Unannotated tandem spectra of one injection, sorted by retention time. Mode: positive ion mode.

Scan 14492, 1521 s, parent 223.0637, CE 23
58.9160 : 11%
111.9659 : 11%
171.9769 : 11%
204.2102 : 13%
223.0635 : 100%

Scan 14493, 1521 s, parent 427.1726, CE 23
88.9783 : 20%
114.8974 : 20%
148.0305 : 16%
231.8941 : 20%
234.1415 : 17%
427.1739 : 100%

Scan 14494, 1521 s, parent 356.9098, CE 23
194.9912 : 96%
200.0151 : 100%

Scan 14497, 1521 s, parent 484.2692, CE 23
57.0020 : 51%
86.0891 : 51%
127.0969 : 49%
208.9525 : 77%
393.7076 : 55%
399.7502 : 50%
425.1411 : 56%
439.9280 : 55%
455.4267 : 56%
484.2764 : 100%

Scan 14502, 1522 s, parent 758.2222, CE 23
203.0851 : 16%
221.0847 : 14%
239.0949 : 22%
281.0508 : 30%
299.0617 : 100%
355.0703 : 37%
359.0289 : 35%
415.0370 : 30%
429.0890 : 60%
503.1070 : 47%

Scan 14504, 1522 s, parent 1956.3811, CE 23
172.5615 : 98%
360.1676 : 91%
389.7626 : 100%
545.2115 : 94%
563.5861 : 95%

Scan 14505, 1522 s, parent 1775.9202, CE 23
159.1176 : 83%
176.2085 : 71%
227.6490 : 81%
260.1655 : 82%
436.1422 : 78%
471.1328 : 79%
553.7969 : 79%
825.9517 : 81%
1323.7942 : 93%
1695.2527 : 100%

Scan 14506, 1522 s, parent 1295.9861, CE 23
152.0768 : 88%
368.6661 : 90%
562.4034 : 100%
1130.8386 : 84%
1221.8286 : 86%

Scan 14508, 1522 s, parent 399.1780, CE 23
53.9805 : 2%
55.0054 : 2%
73.0320 : 3%
82.0606 : 2%
182.7819 : 2%
184.9915 : 2%
399.1776 : 100%

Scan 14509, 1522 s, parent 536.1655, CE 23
62.9596 : 23%
74.0226 : 20%
86.1013 : 20%
95.9560 : 20%
259.9073 : 21%
281.0513 : 45%
299.0618 : 100%
415.0367 : 64%
503.1070 : 45%

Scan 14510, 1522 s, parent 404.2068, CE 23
57.0697 : 99%
110.0650 : 84%
235.1785 : 100%
239.9222 : 97%

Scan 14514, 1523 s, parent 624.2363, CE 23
106.1289 : 74%
167.7950 : 58%
221.0844 : 86%
239.0947 : 100%
301.7419 : 60%
357.9498 : 68%
611.9147 : 62%
618.3866 : 64%

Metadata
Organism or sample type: Homo sapiens
Mass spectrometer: Thermo Orbitrap Exploris 240
This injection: treatment: mock infection; strain: HFF-hTERT fibroblasts; time: 48 hours post infection; material: cultured fibroblast cells; infection status: Uninfected; chromatography: Reversed phase; Phenomenex Kinetex C18 (100 x 2.1mm,2.6um)
Title: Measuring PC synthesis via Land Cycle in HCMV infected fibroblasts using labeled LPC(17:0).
